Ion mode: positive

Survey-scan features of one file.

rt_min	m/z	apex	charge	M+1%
2.05	147.047	3.6e2	-	-
2.18	180.089	2.2e2	-	-
2.31	538.128	5.0e2	1	23
2.41	226.067	8.8e2	-	-
2.41	209.044	3.3e2	-	-
2.41	180.066	2.1e2	-	-
2.43	210.073	6.9e2	-	-
2.43	164.070	2.8e2	-	-
2.43	192.066	1.6e2	-	-
2.52	127.041	1.2e2	-	-
2.53	127.039	1.3e2	-	-
2.55	310.079	3.1e2	-	-
2.55	461.968	1.8e2	-	-
2.55	381.004	1.8e2	1	23
2.55	328.088	1.6e2	-	-
2.58	167.092	1.4e2	-	-
2.65	369.999	2.1e2	-	-
2.65	384.115	1.8e2	-	-
2.65	158.082	1.7e2	1	11
2.66	155.035	1.5e2	-	-
2.71	220.119	1.5e2	-	-
2.75	125.024	1.9e2	1	10
2.90	192.141	2.8e2	1	13
3.09	158.963	1.9e2	-	-
3.11	113.965	1.4e2	-	-
3.22	191.034	3.4e2	-	-
3.23	188.070	4.7e2	1	19
3.24	205.097	3.0e2	-	-
3.35	414.158	1.7e3	1	24
3.35	862.225	8.6e2	-	-
3.35	253.114	2.4e2	-	-
3.35	254.107	1.9e2	-	-
3.35	907.276	1.9e2	-	-
3.35	548.035	1.8e2	1	32
3.35	184.116	1.5e2	-	-
3.36	207.055	1.3e3	-	-
3.36	369.109	9.9e2	1	25
3.36	202.124	5.1e2	-	-
3.36	817.178	3.8e2	1	46
3.36	498.168	3.2e2	1	32
3.36	208.065	2.4e2	-	-
3.36	381.142	2.2e2	-	-
3.36	494.117	1.9e2	1	22
3.37	130.064	4.5e2	-	-
3.37	422.023	2.1e2	1	40
3.37	502.988	2.5e2	1	27
3.43	207.062	2.7e2	-	-
3.50	249.088	1.5e2	-	-
3.55	193.049	2.8e2	1	13
3.55	757.222	1.7e2	1	37
3.74	741.229	2.9e3	1	36
3.74	595.168	7.1e2	-	-
3.74	433.114	4.9e2	1	29
3.82	440.041	3.5e2	-	-
3.82	411.088	2.1e2	-	-
3.83	225.072	1.5e3	-	-
3.83	664.111	6.0e2	-	-
3.83	208.073	4.4e2	-	-
3.83	607.146	4.3e2	1	57
3.83	827.175	4.0e2	1	39
3.83	404.155	3.9e2	1	20
3.83	790.282	3.8e2	1	40
3.83	795.236	3.4e2	1	36
3.83	441.048	3.2e2	1	22
3.83	387.127	3.1e2	1	23
3.83	826.166	2.8e2	-	-
3.83	800.208	2.5e2	2	84
3.83	425.084	2.2e2	-	-
3.83	224.069	2.0e2	-	-
3.83	549.185	1.8e2	-	-
3.83	175.039	1.7e2	-	-
3.83	636.158	1.6e2	-	-
3.83	773.247	1.4e2	-	-
3.83	414.082	1.4e2	2	39
3.84	665.118	4.7e2	-	-
3.84	386.121	3.2e2	-	-
3.84	226.081	2.7e2	1	21
3.84	409.111	1.6e2	-	-
3.84	487.053	1.4e2	1	26
3.87	399.121	6.9e2	1	24
3.87	533.002	1.7e2	-	-
3.88	237.069	5.2e2	1	18
3.88	160.076	3.5e2	-	-
3.92	193.124	6.0e2	1	15
3.92	355.178	1.4e2	-	-
3.97	207.061	9.1e2	-	-
3.97	741.226	1.9e2	1	40
3.97	404.154	8.0e2	1	27
3.97	225.075	6.4e2	1	15
3.97	440.040	3.5e2	-	-
3.97	441.047	3.5e2	1	24
3.97	611.165	3.4e2	1	31
3.97	665.118	2.4e2	1	29
3.97	425.086	2.2e2	-	-
3.97	208.072	1.9e2	-	-
3.97	224.068	1.8e2	-	-
3.97	411.088	1.8e2	1	22
3.97	795.242	1.7e2	1	40
3.97	409.111	1.7e2	1	21
3.97	418.170	1.6e2	-	-
3.97	664.114	1.3e2	-	-
3.97	790.281	1.3e2	-	-
3.98	386.118	1.7e2	1	30
4.02	207.138	2.2e2	-	-
4.16	1343.366	1.0e3	1	65
4.25	595.165	2.0e3	1	31
4.25	433.111	3.2e2	1	30
4.27	162.055	1.3e2	1	17
4.34	236.182	4.6e2	-	-
4.40	443.297	2.1e2	1	23
4.46	799.344	1.9e2	1	35
4.46	237.069	4.4e2	1	18
4.46	399.120	4.0e2	-	-
4.46	160.076	3.8e2	1	14
4.46	130.065	1.5e2	1	11
4.52	158.962	2.0e2	-	-
4.55	207.138	2.6e2	1	14
4.55	440.114	1.6e2	-	-
4.56	225.150	1.6e2	-	-
4.60	579.169	1.7e3	1	32
4.61	433.110	9.8e2	1	27
4.65	503.190	1.4e2	1	31
4.79	441.136	5.6e2	1	21
4.79	472.066	3.6e2	-	-
4.79	457.111	2.7e2	1	20
4.79	155.071	2.5e2	-	-
4.79	473.073	2.1e2	-	-
4.79	123.044	1.2e2	-	-
4.79	436.179	6.6e2	1	21
4.79	450.197	2.4e2	-	-
4.79	257.102	1.8e2	-	-
4.79	442.135	1.3e2	-	-
4.79	443.119	1.3e2	-	-
4.88	436.033	1.4e2	-	-
4.89	207.052	1.5e3	-	-
4.89	340.077	6.4e2	-	-
4.89	735.090	6.1e2	1	37
4.89	1415.255	3.6e2	1	69
4.89	698.193	3.1e2	1	40
4.89	1074.168	2.8e2	-	-
4.89	225.078	2.1e2	-	-
4.89	392.042	1.6e2	-	-
4.89	350.009	1.2e2	-	-
4.90	647.126	1.3e3	1	30
4.90	1075.172	7.7e2	1	49
4.90	208.072	5.0e2	1	22
4.90	341.085	3.6e2	-	-
4.90	1045.212	3.1e2	1	50
4.90	207.416	2.6e2	-	-
4.90	323.076	2.4e2	-	-
4.90	175.039	2.4e2	1	15
4.90	527.174	2.3e2	1	31
4.90	512.209	2.2e2	1	27
4.90	325.057	2.0e2	1	26
4.90	207.481	1.7e2	-	-
4.90	703.149	1.7e2	-	-
4.90	679.150	1.3e2	1	53
4.91	392.046	1.6e2	-	-
4.97	207.057	1.3e3	-	-
4.97	358.111	5.3e2	1	20
4.97	734.081	3.0e2	-	-
4.97	705.129	2.5e2	-	-
4.97	736.091	1.9e2	-	-
4.98	435.025	3.4e2	-	-
4.98	395.007	2.9e2	1	27
4.98	436.025	2.0e2	1	22
4.98	363.067	1.2e2	-	-
4.99	365.045	1.4e2	-	-
5.42	575.178	1.7e2	-	-
5.42	465.095	1.4e2	1	29
5.74	369.119	1.3e2	1	28
5.90	398.165	3.5e2	1	21
5.90	451.078	2.7e2	-	-
5.90	138.128	1.3e2	-	-
5.91	236.113	6.2e2	1	14
5.91	532.044	1.7e2	1	27
5.91	202.127	1.3e2	-	-
6.29	113.965	1.5e2	-	-
6.34	543.208	2.2e2	1	32
6.91	130.968	1.3e2	-	-
6.94	158.962	2.8e2	-	-
8.91	387.177	1.3e3	1	28
8.91	404.207	2.1e2	1	30
8.91	790.381	1.3e2	1	38
8.92	121.065	1.3e2	1	10
8.93	105.070	1.6e2	1	11
8.96	418.222	2.7e2	-	-
9.32	418.222	2.3e2	-	-
12.20	528.411	1.3e2	-	-
12.22	440.357	1.4e2	-	-
12.27	484.380	1.4e2	-	-
12.28	484.385	1.6e2	1	34
12.70	149.024	1.5e2	-	-
14.05	614.488	1.4e2	1	38
14.12	658.512	1.3e2	-	-
14.13	570.460	1.3e2	1	36
14.65	139.989	1.5e2	-	-
14.74	256.263	1.5e2	-	-
14.88	270.279	1.3e2	1	24
14.94	282.277	5.4e2	-	-
14.98	468.437	1.3e2	-	-
15.04	440.369	1.3e2	-	-
15.16	186.982	1.3e2	-	-
15.18	480.453	1.3e2	-	-
15.20	182.965	1.5e2	-	-
15.23	520.483	1.3e2	-	-
15.25	534.498	1.3e2	-	-
15.27	111.017	9.2e2	-	-
15.29	139.989	3.3e2	-	-
15.29	111.522	1.9e2	-	-
15.29	141.985	1.5e2	-	-
15.32	140.997	1.3e2	-	-
15.33	100.509	2.9e2	-	-
15.33	143.962	1.7e2	-	-
15.33	113.017	1.3e2	-	-
15.34	184.987	2.5e2	-	-
15.34	496.485	1.5e2	-	-
15.34	570.474	1.4e2	1	49
15.34	112.519	1.3e2	-	-
15.35	112.016	5.4e2	-	-
15.35	496.474	1.7e2	-	-
15.40	510.503	1.3e2	-	-
15.40	524.514	1.2e2	-	-
15.43	520.485	1.6e2	-	-
15.45	440.360	1.2e2	-	-
15.47	494.470	1.6e2	-	-
15.49	508.486	1.8e2	-	-
15.49	570.469	1.5e2	-	-
15.52	560.512	1.2e2	-	-
15.60	510.497	1.8e2	-	-
15.60	614.514	1.6e2	-	-
15.60	506.469	1.4e2	-	-
15.62	496.480	1.8e2	-	-
15.64	606.591	1.4e2	-	-
15.69	482.447	1.9e2	-	-
15.69	564.544	1.7e2	-	-
15.75	338.342	1.4e2	-	-
15.75	572.474	1.5e2	-	-
15.75	560.519	1.3e2	-	-
15.80	536.517	2.0e2	-	-
15.80	548.517	1.8e2	-	-
15.80	588.549	1.3e2	-	-
15.80	524.514	1.9e2	-	-
15.80	556.466	1.2e2	-	-
15.82	562.533	1.8e2	-	-
15.82	614.507	1.7e2	1	64
15.82	534.501	1.7e2	-	-
15.82	546.499	1.4e2	-	-
15.83	538.532	2.1e2	-	-
15.84	550.532	2.0e2	-	-
15.84	573.478	1.2e2	-	-
15.85	408.930	1.6e2	-	-
15.85	496.483	1.5e2	-	-
15.85	556.461	1.3e2	-	-
15.86	522.502	2.0e2	-	-
15.86	395.221	1.7e2	-	-
15.86	576.552	1.7e2	-	-
15.86	560.515	1.4e2	-	-
15.86	465.405	1.2e2	-	-
15.86	408.926	1.6e2	-	-
15.86	406.933	1.3e2	-	-
15.87	574.530	1.5e2	-	-
15.89	572.475	1.9e2	-	-
15.89	600.518	1.5e2	-	-
15.89	565.541	1.3e2	-	-
15.89	620.606	1.3e2	-	-
15.89	594.593	1.3e2	1	54
15.90	658.514	1.3e2	-	-
15.91	526.533	1.3e2	-	-
15.91	554.563	1.3e2	-	-
15.91	568.572	1.3e2	-	-
15.93	528.422	2.0e2	-	-
15.93	614.498	1.6e2	-	-
15.93	540.545	1.3e2	-	-
15.94	560.512	1.3e2	-	-
15.95	552.547	2.0e2	-	-
15.95	537.514	1.3e2	-	-
15.96	590.560	1.6e2	1	62
15.97	494.466	1.4e2	-	-
15.97	498.401	1.3e2	-	-
15.97	551.531	1.3e2	-	-
15.98	454.385	1.6e2	-	-
16.00	576.546	1.8e2	-	-
16.00	578.558	1.8e2	-	-
16.00	534.499	1.7e2	-	-
16.00	579.563	1.2e2	-	-
16.02	614.511	2.2e2	-	-
16.02	566.565	1.8e2	-	-
16.02	560.517	1.3e2	-	-
16.03	284.296	2.7e2	1	27
16.03	606.592	1.4e2	-	-
16.05	523.498	1.3e2	-	-
16.06	594.589	1.3e2	-	-
16.06	498.404	1.3e2	-	-
16.07	564.548	2.1e2	-	-
16.07	604.577	1.4e2	-	-
16.07	620.615	1.3e2	-	-
16.07	560.511	1.3e2	-	-
16.08	554.556	1.3e2	-	-
16.08	310.307	9.3e2	-	-
16.08	531.416	2.9e2	-	-
16.09	311.316	2.6e2	-	-
16.09	529.428	1.3e2	-	-
16.10	578.561	1.8e2	-	-
16.10	496.474	1.4e2	-	-
16.11	522.498	1.6e2	-	-
16.11	574.527	1.2e2	-	-
16.11	565.542	1.2e2	-	-
16.13	614.498	1.7e2	-	-
16.13	590.558	1.6e2	-	-
16.14	548.514	1.4e2	-	-
16.15	592.577	1.8e2	-	-
16.15	572.442	1.5e2	-	-
16.16	468.410	1.4e2	-	-
16.17	570.468	1.9e2	-	-
16.17	580.576	1.6e2	-	-
16.18	600.509	1.4e2	-	-
16.18	410.354	1.5e2	-	-
16.19	538.524	1.7e2	-	-
16.21	445.326	1.4e2	-	-
16.22	556.453	1.5e2	-	-
16.23	586.506	1.3e2	-	-
16.24	336.324	3.0e2	-	-
16.24	482.422	2.0e2	-	-
16.24	401.293	1.3e2	-	-
16.25	566.562	1.7e2	-	-
16.26	526.432	1.7e2	-	-
16.27	614.510	2.0e2	1	63
16.27	498.401	1.4e2	-	-
16.28	410.357	1.5e2	-	-
16.28	656.561	1.2e2	-	-
16.29	594.590	1.5e2	1	53
16.29	628.197	1.9e2	1	65
16.30	468.398	1.3e2	-	-
16.32	357.260	1.2e2	-	-
16.33	396.339	1.4e2	-	-
16.34	526.437	1.6e2	-	-
16.35	512.415	1.3e2	-	-
16.35	573.472	1.3e2	-	-
16.36	489.386	1.4e2	-	-
16.38	529.430	1.3e2	-	-
16.38	920.690	1.3e2	1	47
16.38	620.603	1.3e2	-	-
16.39	410.354	1.7e2	-	-
16.39	438.386	1.4e2	-	-
16.39	538.523	1.4e2	-	-
16.40	572.459	1.9e2	-	-
16.40	526.432	1.7e2	1	52
16.40	580.574	1.6e2	-	-
16.40	658.525	1.5e2	-	-
16.40	604.575	1.4e2	-	-
16.40	510.495	1.3e2	-	-
16.42	440.362	2.2e2	-	-
16.42	881.626	1.3e2	1	54
16.43	876.670	1.8e2	1	59
16.44	586.497	1.3e2	-	-
16.45	468.407	1.4e2	-	-
16.46	832.642	2.4e2	1	50
16.46	566.553	1.6e2	-	-
16.46	396.341	1.4e2	-	-
16.46	837.599	1.6e2	1	58
16.46	564.539	1.6e2	-	-
16.47	571.471	1.3e2	-	-
16.48	788.614	3.2e2	1	51
16.48	424.373	1.4e2	-	-
16.50	793.572	1.7e2	-	-
16.51	749.548	1.5e2	1	51
16.51	604.569	1.3e2	-	-
16.51	744.588	3.9e2	1	41
16.54	702.549	1.6e2	-	-
16.55	700.563	4.6e2	1	45
16.55	572.452	1.8e2	-	-
16.56	447.324	3.3e2	-	-
16.56	658.525	1.9e2	-	-
16.56	661.505	1.3e2	-	-
16.57	101.070	4.0e2	-	-
16.57	552.537	1.4e2	-	-
16.57	656.540	4.2e2	1	56
16.57	357.264	1.2e2	1	27
16.58	656.534	4.6e2	1	51
16.58	586.483	1.3e2	-	-
16.60	626.537	1.3e2	-	-
16.61	612.510	4.4e2	1	52
16.61	617.479	1.5e2	-	-
16.62	454.381	1.7e2	-	-
16.62	573.448	1.8e2	-	-
16.62	566.559	1.5e2	-	-
16.63	482.422	1.7e2	-	-
16.63	617.469	1.3e2	-	-
16.64	568.483	3.7e2	1	48
16.64	570.468	2.0e2	1	53
16.64	593.550	1.2e2	-	-
16.65	401.287	1.7e2	-	-
16.65	604.574	1.4e2	-	-
16.66	529.424	2.2e2	-	-
16.66	485.385	2.1e2	-	-
16.66	526.438	1.7e2	-	-
16.66	606.590	1.4e2	-	-
16.66	561.495	1.4e2	-	-
16.66	396.336	1.3e2	-	-
